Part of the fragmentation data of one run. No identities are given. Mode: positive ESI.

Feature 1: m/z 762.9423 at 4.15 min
s [>25%] | 86.096 169.095 173.126 187.141 201.120 215.136 245.183 252.130 270.141 365.213 514.316 632.353
m [5-25%] | 129.101 141.100 226.114 242.146 253.132 271.143 316.145 355.228 383.224 400.177 412.287 469.197 487.210 496.301 515.318 554.812 572.296 600.287 631.849 640.851 641.359 688.396 688.893 698.371

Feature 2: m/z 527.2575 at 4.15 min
s [>25%] | 110.070 120.079 166.084 173.126 217.130
m [5-25%] | 121.083 129.101 167.088 201.120 245.125 253.090 338.176 365.656 368.115 385.141 414.181 422.197 453.202 454.703 470.719 479.710 522.253 522.755
w [<5%] | 70.065 86.097 149.057 218.133 265.149 414.683 422.697 428.180 471.222 474.174 496.209 514.238 514.739

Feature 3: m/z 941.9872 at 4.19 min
s [>25%] | 938.498 939.501 941.987
m [5-25%] | 129.100 218.147 894.509
w [<5%] | 201.121 478.294 895.515

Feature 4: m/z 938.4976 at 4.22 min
s [>25%] | 938.498
m [5-25%] | 894.510
w [<5%] | 129.101 173.127 218.146 245.125 344.191 383.325 478.298 821.484 895.512 896.521 935.473 935.974 936.477 936.980

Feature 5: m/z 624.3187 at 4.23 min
s [>25%] | 622.020
m [5-25%] | 173.126 539.998
w [<5%] | 129.101 245.125 344.192 477.983 558.008

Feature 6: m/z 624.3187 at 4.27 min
s [>25%] | 622.020
m [5-25%] | 539.998
w [<5%] | 477.982 558.009

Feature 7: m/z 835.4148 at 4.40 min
s [>25%] | 201.121 217.131 245.125 265.150 344.192 509.268
m [5-25%] | 72.082 86.096 120.079 166.084 173.126 183.110 218.134 219.145 246.127 247.139 266.154 282.177 316.198 345.193 359.112 412.214 504.273 510.272 510.747 511.271 529.254 573.268 573.771 629.809 630.310 703.341 703.844 752.877 753.377
w [<5%] | 414.228

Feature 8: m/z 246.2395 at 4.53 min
s [>25%] | 246.239
m [5-25%] | 88.076 106.085 202.213 228.231 229.235
w [<5%] | 230.140

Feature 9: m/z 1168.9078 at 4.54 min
s [>25%] | 228.131 357.171 542.249 655.330 673.378 674.382 772.446 900.504 901.505 999.571 1000.571 1112.651 1168.908
m [5-25%] | 147.111 211.105 260.193 315.126 373.278 471.214 487.316 514.257 543.255 616.359 756.378 773.448 883.477 952.433 952.932 1009.452 1009.959 1074.978 1075.476 1113.651 1139.495 1139.993 1140.496

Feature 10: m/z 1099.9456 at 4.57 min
s [>25%] | 116.069
m [5-25%] | 70.067 86.098 117.072 120.079 136.074 143.116 157.095 187.143 215.134 217.130 218.133 245.124 263.134 360.186 1078.683 1078.935 1079.174 1085.950 1086.185 1086.446 1086.685 1090.936 1094.690 1094.952 1095.195 1095.445 1095.695 1099.948
w [<5%] | 129.101 185.087 1053.423 1087.184 1090.691 1091.183 1095.943

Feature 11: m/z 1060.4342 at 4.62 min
s [>25%] | 116.069 1058.932
m [5-25%] | 70.067 86.096 117.073 120.079 136.073 143.116 157.095 187.142 215.136 217.131 245.126 263.135 360.184 1030.418 1058.683 1060.436
w [<5%] | 74.060 115.086 129.102 137.077 185.090 237.123 264.141 272.154 447.219 1023.419 1023.671 1030.663 1030.911 1051.675 1052.191 1054.692 1054.925 1055.185

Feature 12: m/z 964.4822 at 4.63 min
s [>25%] | 145.048 163.058 281.244 325.109
m [5-25%] | 85.029 127.037 164.062 245.224 263.234 282.248 289.088 326.113
w [<5%] | 91.039 146.051 171.135 179.143 264.237 271.079 290.087 299.254 461.303 487.158

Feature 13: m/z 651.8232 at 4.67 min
s [>25%] | 120.079 229.114 244.089 326.166 357.173 425.235
m [5-25%] | 84.042 102.053 118.084 129.098 165.100 183.110 183.146 199.069 211.144 226.077 230.115 233.164 241.080 247.125 258.105 271.236 276.127 323.129 327.172 328.180 341.140 375.190 397.241 405.169 426.236 534.213 538.315 551.232 552.239 569.247

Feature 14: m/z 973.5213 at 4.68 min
s [>25%] | 145.047 163.058 325.110 326.111 973.524
m [5-25%] | 86.096 127.038 129.098 146.053 157.131 164.059 165.064 171.109 185.125 197.127 200.103 231.094 289.087 303.228 304.231 326.171 330.160 344.181 350.130 384.200 397.201 401.197 437.160 879.134 967.523 968.190
w [<5%] | 415.206 514.280 930.504

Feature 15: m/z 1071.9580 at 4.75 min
s [>25%] | 86.096 116.069 229.151 1071.960
m [5-25%] | 70.067 117.073 120.079 136.074 143.117 187.141 215.135 230.156 237.121 254.145 272.157 1042.946 1043.194 1043.443 1043.698
w [<5%] | 84.081 129.101 171.109 177.105 265.115 1036.193 1036.442 1038.942 1039.190 1043.937 1067.695 1067.955 1068.202

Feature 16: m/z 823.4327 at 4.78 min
s [>25%] | 120.079 185.162 213.156 229.115 244.089 247.125 258.104 276.131 326.167 327.198 357.172 358.133 375.182 405.171 456.238 522.248 570.280
m [5-25%] | 86.096 101.070 118.085 165.100 183.110 230.115 233.161 241.079 328.184 389.211 425.234 497.755 505.224 538.317 553.255 554.298 571.280 635.330 756.379

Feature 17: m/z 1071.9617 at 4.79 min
s [>25%] | 86.097 116.070 229.151 1071.956
m [5-25%] | 70.067 120.078 136.074 143.116 171.110 187.141 215.137 237.120 272.158 1043.205
w [<5%] | 117.071 129.100 142.121 189.084 199.070 201.121 216.143 230.157 265.114 1008.171 1042.948 1043.446 1043.682

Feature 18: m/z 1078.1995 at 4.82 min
s [>25%] | 116.069 229.151 1078.200
m [5-25%] | 70.067 86.096 117.072 120.079 136.074 143.116 187.141 215.136 237.119 1048.933 1049.182 1049.438 1049.682 1049.931 1073.445 1073.694
w [<5%] | 129.100 230.154 254.146 265.113 272.157 1041.936 1042.440 1042.690 1044.431 1044.681 1044.927 1045.178 1045.434 1048.680 1050.180 1073.202 1073.945

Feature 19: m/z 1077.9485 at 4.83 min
s [>25%] | 86.096 116.069 229.151 1077.950
m [5-25%] | 70.066 117.072 120.079 136.074 143.116 187.142 215.136 230.153 237.120 1048.934 1049.184 1049.432 1049.687 1049.938 1073.443 1073.698 1073.953
w [<5%] | 74.060 129.101 171.112 188.143 272.157 1042.938 1044.930 1045.430 1048.678 1050.187 1073.198 1074.198

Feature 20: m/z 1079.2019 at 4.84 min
s [>25%] | 86.096 116.069 229.151 1077.447 1077.698
m [5-25%] | 120.079 136.074 143.116 187.141 215.135 237.120 1048.933 1049.182 1049.433 1049.687 1079.198
w [<5%] | 70.066 117.073 129.101 177.101 230.155 272.157 1041.932 1042.184 1042.435 1042.680 1044.680 1044.930 1045.175 1048.680 1049.928 1073.192 1073.448 1073.690 1073.946

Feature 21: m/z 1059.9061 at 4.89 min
s [>25%] | 1059.910
m [5-25%] | 86.097 116.071 183.150 199.105 211.142 227.101 270.174 326.168 340.179 383.261
w [<5%] | 171.110 381.250 411.255 857.108 989.200 989.519 1022.206

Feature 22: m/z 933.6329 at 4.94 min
s [>25%] | 116.069 229.151 237.119
m [5-25%] | 86.097 117.076 120.082 129.101 136.075 137.079 143.115 147.111 173.128 187.143 189.083 192.099 193.092 197.126 215.139 238.124 261.156 265.115 286.100 352.145
w [<5%] | 251.099

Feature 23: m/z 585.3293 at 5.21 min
s [>25%] | 216.120 585.327
m [5-25%] | 123.115 129.102 159.063 217.122 242.135 324.214 371.218 372.212 558.006
w [<5%] | 102.090 115.039 202.102 298.205

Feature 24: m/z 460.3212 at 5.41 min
s [>25%] | 280.260
m [5-25%] | 250.249 262.249 281.263
w [<5%] | 263.248 292.260

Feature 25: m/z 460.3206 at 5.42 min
s [>25%] | 280.260
m [5-25%] | 250.248 262.250 281.262
w [<5%] | 95.085 97.029 251.255 263.252 322.268

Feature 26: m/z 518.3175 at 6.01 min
s [>25%] | 184.071
m [5-25%] | 104.106 124.998 185.074 518.318
w [<5%] | 86.097 258.107 500.307

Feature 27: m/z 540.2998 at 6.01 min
s [>25%] | 104.106 481.227 482.230
m [5-25%] | 146.980 335.256 540.300
w [<5%] | 86.097 483.231

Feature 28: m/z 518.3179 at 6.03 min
s [>25%] | 184.071
m [5-25%] | 104.106 124.998 185.074 500.308 518.318
w [<5%] | 86.096 335.255

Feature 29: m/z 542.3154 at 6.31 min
s [>25%] | 483.242 484.245
m [5-25%] | 104.106 146.980 337.273 542.312
w [<5%] | 86.096 439.211 485.241

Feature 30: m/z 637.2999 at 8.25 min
s [>25%] | 337.021 393.083 581.241 582.242 637.302
m [5-25%] | 147.115 394.087 525.176 526.176 583.241
w [<5%] | 239.044 469.116

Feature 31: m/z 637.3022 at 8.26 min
s [>25%] | 337.021 393.084 525.177 581.239 582.242 637.302
m [5-25%] | 147.115 394.086 469.116 526.180
w [<5%] | 239.044 583.243

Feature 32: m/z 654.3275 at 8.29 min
s [>25%] | 581.238 582.242 637.303 638.305
m [5-25%] | 337.024 393.083 525.178 526.182 583.245
w [<5%] | 147.115 639.309

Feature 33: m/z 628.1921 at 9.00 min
s [>25%] | 223.062 285.008 299.060 355.067 356.068 359.027 371.099
m [5-25%] | 167.055 224.063 225.045 226.043 266.998 281.048 286.007 287.005 297.080 300.059 341.013 357.064 358.069 360.028 361.025 372.098 373.079 429.085 430.090
w [<5%] | 73.047 91.057 149.045 282.049 298.082 301.058 303.019 343.011

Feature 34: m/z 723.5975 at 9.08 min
s [>25%] | 723.597
w [<5%] | 203.050

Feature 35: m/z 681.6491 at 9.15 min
s [>25%] | 364.357 381.380 645.626 646.632
m [5-25%] | 100.113 365.101 365.358 382.387 663.642

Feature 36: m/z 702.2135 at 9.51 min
s [>25%] | 223.063 285.010 299.060 355.068 356.070 359.026 371.102 429.084
m [5-25%] | 147.062 149.045 167.056 224.065 225.041 281.051 286.008 287.007 297.084 300.062 301.061 341.015 357.066 360.028 361.030 372.104 373.082 430.089 431.082 445.125
w [<5%] | 168.050 169.059 203.049 239.095 282.054 358.066 359.069

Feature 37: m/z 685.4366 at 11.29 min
s [>25%] | 685.435
w [<5%] | 683.427

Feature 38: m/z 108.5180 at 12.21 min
s [>25%] | 57.938 88.005 97.012 99.948 101.949
m [5-25%] | 102.949 106.015

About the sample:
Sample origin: Solanum tuberosum
MS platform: maXis
Preparation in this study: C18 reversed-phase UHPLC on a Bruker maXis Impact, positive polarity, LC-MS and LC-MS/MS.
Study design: Metabolite profiling of potato samples, probably covering several varieties or preparations with three replicates each. The runs include blanks and standard mixes.
Sample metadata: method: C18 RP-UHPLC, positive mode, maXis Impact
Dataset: Food potato 2018
